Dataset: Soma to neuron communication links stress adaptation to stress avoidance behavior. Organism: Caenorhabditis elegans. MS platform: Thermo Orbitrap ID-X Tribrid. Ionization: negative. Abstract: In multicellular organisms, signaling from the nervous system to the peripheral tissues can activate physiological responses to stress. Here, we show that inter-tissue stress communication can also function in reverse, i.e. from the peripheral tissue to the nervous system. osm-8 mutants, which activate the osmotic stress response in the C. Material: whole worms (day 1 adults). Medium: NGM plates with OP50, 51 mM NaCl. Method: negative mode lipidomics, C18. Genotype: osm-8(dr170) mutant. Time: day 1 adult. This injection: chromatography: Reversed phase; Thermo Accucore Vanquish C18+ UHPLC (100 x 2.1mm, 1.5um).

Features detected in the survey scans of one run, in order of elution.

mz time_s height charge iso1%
356.2803 192 2.8e5 1 27
478.2935 194 1.2e7 1 26
374.2908 194 1.7e6 1 24
314.2699 194 1.6e6 1 19
560.2966 194 3.1e5 - -
275.2015 195 4.1e5 1 26
580.3616 197 1.4e6 1 28
441.2027 197 9.7e5 1 26
381.1406 197 4.5e5 1 16
1115.7968 197 2.6e5 - -
587.4055 198 1.1e7 1 29
452.2778 198 1.1e6 1 25
586.3992 198 6.6e5 - -
669.4083 198 3.5e5 1 31
299.2014 200 9.5e5 1 23
447.0636 203 2.8e5 1 26
485.3374 206 3.9e6 1 25
478.2935 206 2.5e6 1 25
678.3980 206 3.5e5 1 34
484.3310 207 2.5e5 - -
475.3272 209 3.3e6 1 28
506.2884 209 1.3e6 1 32
504.3091 210 3.9e5 - -
251.2015 210 2.8e5 - -
509.1699 212 5.9e5 1 29
568.3616 212 3.2e5 1 26
339.2901 213 5.7e5 1 24
421.1536 215 6.1e5 - -
489.2777 215 5.6e5 - -
451.2005 215 3.1e5 - -
441.1073 215 3.1e5 1 31
391.1793 215 3.0e5 - -
301.2172 216 3.2e7 1 21
383.2201 216 8.5e5 1 19
257.2273 216 7.8e5 1 23
648.3875 216 3.3e5 - -
466.2935 218 1.2e6 1 24
301.2285 218 2.6e5 - -
404.3013 219 1.5e6 1 20
312.2542 219 1.0e6 1 17
344.2802 219 3.3e5 - -
369.3006 219 2.9e5 1 26
297.2433 221 9.4e5 1 18
748.4396 221 3.7e5 1 39
327.2539 221 2.4e5 - -
564.3439 221 2.3e5 - -
299.2590 223 5.1e5 1 21
289.2172 223 3.2e5 - -
695.3113 224 9.4e6 1 37
698.2859 224 4.0e5 1 28
720.4452 224 2.6e5 1 34
492.3091 226 1.6e6 1 30
381.3370 226 7.0e5 - -
473.2829 226 3.2e5 - -
389.3088 226 2.6e5 - -
299.0262 226 2.3e5 - -
341.2694 227 4.2e6 1 23
277.2172 227 3.2e6 1 19
503.2138 227 3.7e5 1 27
358.2959 227 2.9e5 - -
411.3475 227 2.7e5 1 33
594.3774 229 2.1e6 1 31
692.4137 230 5.6e5 1 35
265.2171 230 4.1e5 1 25
369.2431 232 4.3e5 1 28
575.3462 233 2.5e5 - -
441.1074 235 8.1e5 - -
509.1700 236 5.1e5 - -
582.3775 239 2.3e5 - -
253.2171 241 1.7e6 1 20
431.3162 241 3.9e5 - -
461.3116 241 3.2e5 1 31
501.1285 241 2.3e5 1 35
435.1512 244 4.3e5 1 25
401.2904 244 2.2e5 1 23
303.2328 245 6.0e6 1 19
375.1845 245 5.5e6 1 10
376.1839 245 4.9e5 1 25
291.2328 245 2.3e5 - -
480.3091 247 2.6e6 1 27
489.3429 247 1.7e6 1 24
279.2328 254 8.4e6 1 18
389.2904 257 1.2e6 1 23
478.3299 257 5.2e5 1 26
422.3500 262 3.0e6 1 26
415.3061 264 4.8e5 1 22
503.2137 265 9.9e5 1 28
359.1532 265 2.6e5 - -
305.2485 270 5.0e6 1 22
464.3142 270 1.6e6 1 24
396.2176 270 1.2e6 1 28
367.2275 273 2.4e5 1 23
466.3299 274 2.0e6 1 24
494.3247 274 2.3e5 - -
267.2328 276 1.1e7 1 18
349.2356 276 3.1e5 - -
351.2325 277 1.5e6 1 27
449.2032 277 5.1e5 1 19
313.0783 280 3.0e5 - -
943.3731 282 2.7e5 1 58
